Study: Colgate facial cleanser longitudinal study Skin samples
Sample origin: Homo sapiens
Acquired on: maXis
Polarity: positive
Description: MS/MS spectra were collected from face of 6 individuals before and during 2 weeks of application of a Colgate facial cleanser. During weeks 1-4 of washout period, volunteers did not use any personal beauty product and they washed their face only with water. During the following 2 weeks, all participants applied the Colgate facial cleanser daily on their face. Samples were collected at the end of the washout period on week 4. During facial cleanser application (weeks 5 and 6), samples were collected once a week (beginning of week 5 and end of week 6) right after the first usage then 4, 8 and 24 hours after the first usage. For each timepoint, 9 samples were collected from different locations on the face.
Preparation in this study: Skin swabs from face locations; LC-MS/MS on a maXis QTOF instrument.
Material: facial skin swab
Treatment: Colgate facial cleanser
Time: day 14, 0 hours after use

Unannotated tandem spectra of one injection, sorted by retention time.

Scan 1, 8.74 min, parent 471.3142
87.045 = 7
125.058 = 8
161.095 = 9
247.169 = 6
270.254 = 6
285.218 = 10
311.150 = 9
355.341 = 4
385.186 = 6
411.349 = 5
412.370 = 7
431.393 = 6
452.443 = 6
453.449 = 6
468.401 = 13
469.221 = 5
469.394 = 11
471.311 = 100

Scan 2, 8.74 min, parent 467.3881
99.045 = 7
126.081 = 8
142.083 = 10
149.063 = 9
153.167 = 9
165.089 = 8
175.146 = 11
191.185 = 11
193.122 = 6
211.093 = 6
223.092 = 5
250.109 = 8
267.149 = 10
377.260 = 5
411.338 = 5
465.245 = 11
465.367 = 28
467.385 = 100

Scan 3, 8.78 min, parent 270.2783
98.105 = 14
178.162 = 24
223.201 = 17
226.983 = 5
251.232 = 7
252.202 = 8
268.267 = 7
270.274 = 100

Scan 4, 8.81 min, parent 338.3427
111.076 = 16
137.146 = 5
141.089 = 13
169.045 = 19
170.155 = 10
177.164 = 3
199.821 = 5
211.134 = 12
213.191 = 5
235.092 = 9
241.109 = 5
256.192 = 5
269.950 = 5
321.328 = 8
338.345 = 100

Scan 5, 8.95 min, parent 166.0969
103.192 = 9
166.100 = 100

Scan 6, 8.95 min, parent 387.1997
97.027 = 30
109.104 = 29
113.059 = 25
114.992 = 9
125.083 = 16
272.091 = 21
286.144 = 26
310.207 = 14
326.143 = 14
327.009 = 21
331.226 = 22
341.192 = 42
368.359 = 14
369.274 = 18
370.097 = 11
385.291 = 63
385.383 = 10
387.195 = 100

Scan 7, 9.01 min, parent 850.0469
227.927 = 2
299.924 = 3
339.943 = 3
359.943 = 2
471.962 = 2
523.950 = 4
543.960 = 3
563.956 = 3
655.976 = 3
675.982 = 6
695.975 = 2
807.999 = 100
808.999 = 17
809.999 = 2
850.044 = 35

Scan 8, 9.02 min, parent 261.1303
95.083 = 20
133.137 = 6
189.043 = 20
261.129 = 100

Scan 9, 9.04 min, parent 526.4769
125.062 = 12
168.114 = 16
169.165 = 12
232.127 = 14
236.242 = 26
238.252 = 20
250.248 = 17
254.248 = 19
264.272 = 27
283.288 = 12
297.275 = 11
299.264 = 11
353.265 = 15
468.315 = 11
478.466 = 16
490.468 = 32
508.474 = 100
509.481 = 19

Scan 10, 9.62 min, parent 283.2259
121.102 = 17
148.120 = 13
165.157 = 20
199.036 = 16
209.185 = 12
226.102 = 6
261.895 = 12
277.802 = 6
279.748 = 6
283.225 = 100

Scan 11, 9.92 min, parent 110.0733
82.937 = 4
98.951 = 12
100.948 = 43
110.071 = 100
